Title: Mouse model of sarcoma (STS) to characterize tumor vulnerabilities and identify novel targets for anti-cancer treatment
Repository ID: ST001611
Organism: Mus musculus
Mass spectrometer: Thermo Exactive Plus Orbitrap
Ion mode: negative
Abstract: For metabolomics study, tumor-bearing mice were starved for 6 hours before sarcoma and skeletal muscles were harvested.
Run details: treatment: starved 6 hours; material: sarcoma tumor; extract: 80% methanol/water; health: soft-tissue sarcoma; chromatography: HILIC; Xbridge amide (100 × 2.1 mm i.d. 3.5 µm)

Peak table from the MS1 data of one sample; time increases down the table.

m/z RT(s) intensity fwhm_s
342.140 484 5.3e4 5
132.043 484 4.4e4 7
298.001 484 3.7e4 13
215.010 484 3.7e4 57
328.124 484 3.4e4 5
227.115 484 3.2e4 7
558.218 484 3.0e4 5
310.021 484 2.7e4 6
164.072 484 2.2e4 21
116.935 484 2.1e4 30
234.158 484 2.0e4 18
467.057 484 1.7e4 8
508.013 484 1.7e4 20
218.140 485 4.0e5 6
144.103 485 2.3e5 6
294.047 485 1.6e5 7
196.070 485 1.3e5 6
162.077 485 1.2e5 6
299.138 485 1.0e5 5
349.184 485 9.4e4 5
256.091 485 8.4e4 6
158.119 485 7.8e4 6
337.091 485 5.9e4 5
446.152 485 5.2e4 6
506.166 485 4.3e4 6
282.024 485 4.3e4 8
447.063 485 3.9e4 6
523.057 485 3.4e4 6
440.157 485 3.2e4 5
258.109 485 2.8e4 5
304.061 485 2.3e4 10
213.037 485 2.0e4 8
422.024 485 2.0e4 6
113.049 485 1.4e4 8
158.082 485 1.4e4 6
323.049 485 1.1e4 5
221.067 486 2.9e5 7
482.128 486 2.4e5 8
401.131 486 2.1e5 8
217.989 486 1.1e5 11
516.204 486 1.1e5 6
441.103 486 8.5e4 7
473.161 486 8.2e4 11
399.200 486 6.7e4 7
211.001 486 5.1e4 13
303.013 486 5.0e4 12
281.088 486 3.9e4 7
484.145 486 3.1e4 5
320.129 486 2.9e4 9
172.143 486 2.8e4 21
472.179 486 2.2e4 5
222.003 486 1.9e4 7
266.071 486 1.6e4 5
180.066 486 1.5e4 7
237.979 486 1.4e4 5
178.960 487 6.2e4 23
493.167 487 4.1e4 5
161.994 487 3.4e4 16
263.077 487 3.2e4 7
243.049 487 2.4e4 5
367.077 487 2.1e4 7
188.068 489 1.7e5 6
314.906 489 3.3e4 16
357.948 489 2.9e4 16
175.947 489 2.3e4 18
198.983 489 2.0e4 16
208.083 489 1.4e4 5
558.066 489 1.2e4 16
293.063 489 1.1e4 6
367.065 490 1.3e5 6
356.579 490 1.0e5 6
258.038 490 6.5e4 10
244.094 490 5.6e4 6
601.140 490 4.9e4 10
466.124 490 4.5e4 10
578.184 490 4.4e4 6
511.107 490 3.5e4 5
170.057 490 3.4e4 10
466.999 490 2.7e4 16
172.073 490 2.6e4 29
250.021 490 2.6e4 18
131.035 490 2.4e4 17
628.710 490 2.4e4 7
513.123 490 2.3e4 7
212.065 490 2.3e4 15
143.071 490 2.3e4 52
154.975 491 3.0e5 7
168.991 491 2.3e5 6
138.980 491 2.0e5 6
222.015 491 1.7e5 17
143.035 491 1.6e5 6
342.058 491 1.4e5 6
311.110 491 1.0e5 6
226.996 491 7.4e4 7
145.098 491 5.6e4 6
314.989 491 5.5e4 6
271.105 491 5.5e4 10
281.070 491 5.0e4 6
144.046 491 4.9e4 29
191.011 491 4.8e4 10
183.027 491 4.8e4 5
284.099 491 4.6e4 7
219.036 491 4.4e4 6
254.913 491 4.0e4 7
192.991 491 3.8e4 6
275.945 491 3.4e4 18
354.062 491 3.3e4 6
166.975 491 3.3e4 7
254.088 491 3.0e4 5
281.005 491 3.0e4 9
236.065 491 2.8e4 11
203.067 491 2.8e4 6
133.018 491 2.8e4 13
268.983 491 2.7e4 13
279.013 491 2.5e4 5
203.030 491 2.5e4 18
145.014 491 2.2e4 12
295.082 491 2.1e4 10
367.106 492 4.0e5 5
117.019 492 3.7e5 6
221.012 492 3.3e5 6
215.033 492 2.6e5 5
241.060 492 2.5e5 16
129.019 492 2.2e5 7
261.047 492 2.0e5 6
177.041 492 2.0e5 6
156.991 492 2.0e5 18
321.068 492 1.6e5 6
113.024 492 1.6e5 6
252.039 492 1.6e5 9
337.046 492 1.3e5 6
101.024 492 1.2e5 10
341.147 492 1.2e5 6
218.007 492 1.1e5 55
283.141 492 1.1e5 6
217.030 492 1.0e5 5
362.122 492 9.5e4 6
227.055 492 9.5e4 6
286.189 492 8.8e4 9
126.003 492 8.8e4 9
323.092 492 8.2e4 5
366.109 492 8.1e4 5
310.126 492 7.8e4 6
325.125 492 7.5e4 6
246.950 492 7.5e4 7
217.012 492 7.4e4 6
407.118 492 7.2e4 6
196.895 492 6.8e4 6
348.141 492 6.3e4 5
155.010 492 5.9e4 14
285.019 492 5.5e4 5
123.009 492 5.3e4 6
331.072 492 5.2e4 7
235.014 492 5.1e4 6
314.076 492 4.9e4 6
263.038 492 4.5e4 6
278.982 492 4.2e4 5
187.072 492 4.2e4 15
110.985 492 4.1e4 5
126.905 492 3.9e4 10
245.028 492 3.7e4 6
129.092 492 3.2e4 61
259.037 492 3.0e4 10
207.048 492 3.0e4 5
221.984 492 3.0e4 9
444.033 492 2.9e4 16
232.903 492 2.8e4 18
196.054 492 2.8e4 7
136.052 492 2.7e4 9
467.229 492 2.6e4 5
384.996 492 2.5e4 15
283.041 492 2.3e4 6
310.152 492 1.4e4 7
211.084 493 2.7e5 6
362.086 493 1.0e5 6
175.025 493 8.1e4 12
178.072 493 5.7e4 7
357.142 493 5.6e4 7
137.036 493 5.2e4 17
202.029 493 4.9e4 18
219.049 493 4.7e4 9
155.059 493 4.4e4 15
283.030 493 2.9e4 10
158.127 493 2.4e4 29
285.050 493 2.4e4 11
379.930 493 1.9e4 6
202.939 493 1.7e4 9
243.966 493 1.5e4 10
192.018 493 1.4e4 10
280.036 495 2.1e5 12
122.970 495 1.7e5 15
366.063 495 1.5e5 6
284.125 495 5.6e4 10
300.120 495 5.1e4 5
395.134 495 3.9e4 5
274.021 495 2.8e4 11
187.010 495 2.4e4 21
257.089 495 2.1e4 8
122.025 495 1.7e4 14
236.957 495 1.6e4 11
